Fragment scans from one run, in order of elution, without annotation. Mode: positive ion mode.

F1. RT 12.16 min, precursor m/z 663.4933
495.2682=1.00
661.4562=0.65
439.1973=0.61
496.2653=0.57
440.2086=0.55
551.3195=0.42
607.3943=0.42
362.9274=0.40
384.1479=0.33
383.1356=0.30
462.9236=0.29
226.9493=0.28
608.3896=0.26
351.2953=0.25
659.4828=0.24
660.9760=0.23
439.4260=0.23
158.9651=0.22
460.8918=0.22
251.0497=0.21
304.2745=0.21
430.9160=0.20
494.9887=0.20
553.3338=0.20
222.9249=0.20
498.8998=0.20
584.2396=0.20
660.3555=0.20
661.5881=0.20
311.2943=0.19
281.1057=0.19
307.0963=0.19
595.8757=0.19
333.2769=0.18
660.6435=0.18
661.3829=0.18

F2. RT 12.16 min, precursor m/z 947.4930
811.4634=1.00
812.4724=0.40
813.4683=0.20
879.4468=0.19
901.4308=0.14
583.2456=0.13
148.9257=0.10
880.4621=0.10
289.1411=0.09
555.2225=0.08
345.0213=0.08
361.1920=0.07
811.1429=0.07
568.2610=0.07
510.2206=0.07
881.4660=0.06
506.2410=0.06
280.2121=0.06
291.2017=0.06
288.1126=0.06
903.4344=0.05
287.1890=0.05
664.4676=0.05
273.1742=0.05
638.3377=0.05
226.9449=0.05
536.2375=0.05
779.6064=0.05
814.4544=0.05
547.2087=0.05
831.4929=0.05
234.9447=0.05
539.4154=0.05
553.2562=0.05
585.2726=0.05
910.1166=0.05

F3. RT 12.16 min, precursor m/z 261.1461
178.9904=1.00
90.0023=0.56
190.9822=0.51
130.0849=0.44
220.9562=0.44
210.0536=0.40
248.1416=0.40
259.1185=0.28

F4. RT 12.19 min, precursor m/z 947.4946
811.4595=1.00
812.4593=0.29
813.4615=0.13
879.4421=0.11
555.2192=0.08
226.9459=0.07
880.4640=0.07
583.2457=0.07
902.4506=0.06
291.1563=0.06
901.4292=0.06
584.2805=0.05
686.4267=0.05
945.5972=0.05
495.2656=0.05
553.3268=0.05
645.4749=0.05
654.3060=0.05
148.9353=0.05
268.9854=0.05
289.0885=0.05
309.1527=0.05
285.2022=0.04
539.9032=0.04
345.0256=0.04
430.9143=0.04
283.1135=0.04
508.2586=0.04
833.4625=0.04
285.1296=0.04
270.9769=0.04
283.1553=0.04
322.8574=0.04
532.8466=0.04
666.2795=0.04
286.0545=0.04

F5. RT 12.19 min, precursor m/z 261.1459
173.1171=1.00
210.9014=0.91
243.1778=0.91
259.1165=0.87
103.9570=0.83
147.0904=0.72
133.0290=0.65

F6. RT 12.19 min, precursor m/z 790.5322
563.4631=1.00
564.4638=0.37
130.1577=0.32
325.2334=0.28
123.1019=0.22
158.9631=0.22
125.1080=0.20
354.2646=0.20
249.0068=0.18
353.2653=0.17
565.4713=0.17
481.3094=0.16
788.6015=0.16
664.4492=0.16
456.2744=0.13
430.9258=0.13
579.2929=0.13
131.1534=0.13
326.2303=0.12
341.0490=0.12
449.1393=0.12
439.2099=0.12
132.0689=0.12
313.2749=0.12
534.2395=0.12
126.1111=0.12
130.1084=0.12
169.0407=0.11
463.7870=0.11
464.2886=0.11
560.4844=0.11
122.0947=0.11
368.2446=0.11
178.0325=0.11
566.4664=0.11
146.9649=0.10

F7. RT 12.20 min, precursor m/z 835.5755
173.0774=1.00
226.9529=0.21
566.8829=0.17
702.8559=0.12
174.0800=0.12
563.4670=0.09
175.1234=0.09
685.4391=0.07
533.2463=0.07
210.2172=0.06
158.1174=0.06
430.9180=0.06
176.1391=0.06
498.8863=0.06
831.6501=0.06
566.9342=0.05
566.9673=0.05
606.4865=0.05
329.0410=0.05
120.9027=0.05
223.9681=0.05
243.9450=0.05
557.4589=0.05
583.2544=0.05
174.1319=0.05
380.2565=0.05
539.2653=0.05
296.3238=0.05
507.3052=0.05
670.4728=0.05
265.9747=0.05
291.8767=0.05
770.8544=0.05
833.6732=0.05
158.9652=0.05
131.0804=0.04

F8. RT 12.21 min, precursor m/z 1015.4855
811.4572=1.00
812.4608=0.53
879.4485=0.26
813.4594=0.20
880.4570=0.18
947.4025=0.16
814.4591=0.16
226.9536=0.12
685.4317=0.11
947.4497=0.11
971.4160=0.11
354.2348=0.10
354.2011=0.09
349.1942=0.09
969.4125=0.09
216.9299=0.09
355.2448=0.09
551.2645=0.09
623.2468=0.09
393.9216=0.08
358.2294=0.08
522.5981=0.08
534.5573=0.08
122.0962=0.08
312.9260=0.08
658.3923=0.08
353.1865=0.08
664.4883=0.08
274.9524=0.07
345.0433=0.07
357.3657=0.07
1011.7985=0.07
350.1935=0.07
555.2269=0.07
947.5696=0.07
181.0807=0.07

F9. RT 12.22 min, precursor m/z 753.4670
685.4370=1.00
709.3766=0.62
686.4349=0.41
710.3816=0.40
711.3786=0.36
712.3731=0.29
694.3492=0.10
424.2633=0.10
94.0635=0.09
727.4530=0.09
687.4316=0.09
688.4403=0.09
713.3777=0.09
591.4948=0.08
711.4453=0.07
333.1332=0.07
384.2021=0.07
495.5716=0.07
711.6161=0.07
666.4803=0.07
683.4270=0.07
751.5204=0.07
226.9716=0.07
243.1376=0.07
457.2572=0.07
583.2326=0.07
504.3250=0.06
712.4480=0.06
292.2986=0.06
685.5414=0.06
94.0858=0.06
654.3032=0.06
352.8914=0.06
523.2159=0.06
751.3685=0.06
496.2674=0.06

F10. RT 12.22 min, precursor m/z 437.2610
435.2250=1.00
435.2873=0.78
434.2209=0.77
149.1274=0.68
184.8900=0.63
294.8322=0.63
371.1603=0.63

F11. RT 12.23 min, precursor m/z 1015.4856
811.4632=1.00
812.4651=0.37
813.4610=0.23
226.9475=0.17
351.1848=0.13
880.4636=0.11
265.9563=0.11
879.4585=0.10
359.3749=0.08
355.2893=0.07
355.2427=0.07
349.2122=0.07
197.9793=0.07
948.4352=0.07
160.9687=0.07
430.9215=0.07
947.4429=0.07
685.3365=0.07
685.4413=0.07
232.9375=0.06
288.9340=0.06
353.2008=0.06
355.2098=0.06
357.1669=0.06
342.9589=0.06
350.3772=0.06
574.4053=0.06
829.8063=0.06
840.4981=0.06
909.8401=0.06
350.1798=0.06
216.9101=0.05
353.1356=0.05
584.2582=0.05
860.3582=0.05
902.4355=0.05

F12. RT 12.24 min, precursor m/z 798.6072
136.1116=1.00
795.5474=0.21
498.8964=0.11
595.3559=0.11
566.8909=0.10
109.0132=0.09
485.3260=0.09
463.2917=0.09
463.7829=0.08
530.8521=0.08
137.1072=0.08
320.2189=0.08
540.4095=0.08
166.1301=0.08
103.0544=0.08
440.3608=0.08
107.0831=0.07
685.4388=0.07
734.5709=0.07
754.4236=0.07
120.9864=0.07
136.0628=0.07
463.3474=0.07
134.1013=0.07
138.1204=0.07
440.7284=0.07
121.0871=0.06
331.3315=0.06
388.8596=0.06
434.9110=0.06
226.9572=0.06
524.8447=0.06
539.3182=0.06
569.4174=0.06
130.1530=0.06
273.1873=0.06

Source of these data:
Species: Cyanobacteria
Acquired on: maXis
Preparation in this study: Cyanobacterial extracts fractionated in 96-well plates, analyzed by LC-ESI-qToF MS/MS on a maXis instrument.
This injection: method: LC-ESI-qToF MS/MS, maXis
Data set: Cyanobacteria
Accession: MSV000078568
